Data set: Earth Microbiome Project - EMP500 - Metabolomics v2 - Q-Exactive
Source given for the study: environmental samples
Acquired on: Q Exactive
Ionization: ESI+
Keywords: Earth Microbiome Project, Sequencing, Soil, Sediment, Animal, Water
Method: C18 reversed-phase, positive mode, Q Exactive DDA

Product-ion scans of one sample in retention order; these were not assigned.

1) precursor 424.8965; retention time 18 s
{90.9767 | 1.00; 220.9345 | 0.60; 220.9556 | 0.04; 288.9219 | 0.32}

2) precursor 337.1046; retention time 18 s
{64.9778 | 1.00; 90.9765 | 0.08; 200.9524 | 0.09; 337.1048 | 0.39}

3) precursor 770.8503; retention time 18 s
{90.9767 | 0.48; 158.9641 | 0.57; 226.9516 | 1.00; 362.9266 | 0.17; 430.9146 | 0.05}

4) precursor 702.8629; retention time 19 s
{90.9766 | 0.39; 158.9641 | 0.52; 226.9515 | 1.00; 294.9387 | 0.04; 362.9265 | 0.11}

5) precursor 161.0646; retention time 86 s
{69.0265 | 0.04; 91.0228 | 0.04; 104.0308 | 0.16; 110.9792 | 0.05; 113.0362 | 0.10; 117.0383 | 0.14; 126.0439 | 0.55; 139.0517 | 0.76; 146.1717 | 0.06; 148.0569 | 0.05; 161.0647 | 1.00}

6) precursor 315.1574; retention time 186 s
{61.9339 | 0.06; 70.9966 | 0.05; 77.8978 | 0.06; 89.0600 | 0.10; 96.8585 | 0.06; 96.9191 | 0.07; 293.1440 | 0.10; 315.1560 | 1.00}

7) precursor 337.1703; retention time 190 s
{50.9826 | 0.04; 73.0653 | 0.07; 84.0444 | 0.13; 87.0438 | 0.05; 89.0598 | 0.13; 130.1160 | 0.06; 133.0857 | 0.07; 201.8089 | 0.05; 233.0683 | 0.05; 293.1419 | 0.06; 296.8972 | 0.05; 315.1549 | 0.05; 337.1690 | 1.00}

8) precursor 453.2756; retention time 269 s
{89.0598 | 1.00; 105.0337 | 0.65; 133.0859 | 0.56; 149.0596 | 0.86; 155.1450 | 0.35; 161.0029 | 0.37}

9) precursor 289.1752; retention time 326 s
{90.9767 | 1.00; 220.9342 | 0.20; 289.1750 | 0.93}

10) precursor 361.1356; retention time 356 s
{110.9753 | 0.11; 128.9860 | 0.23; 146.9966 | 0.14; 210.9582 | 0.71; 228.9487 | 0.11; 228.9690 | 1.00; 233.9754 | 0.07; 361.1371 | 0.37}

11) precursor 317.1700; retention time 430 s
{62.9822 | 1.00; 231.1694 | 0.10; 249.1800 | 0.14}

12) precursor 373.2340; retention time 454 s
{62.9394 | 0.07; 62.9822 | 0.23; 73.0830 | 0.06; 373.2298 | 1.00}
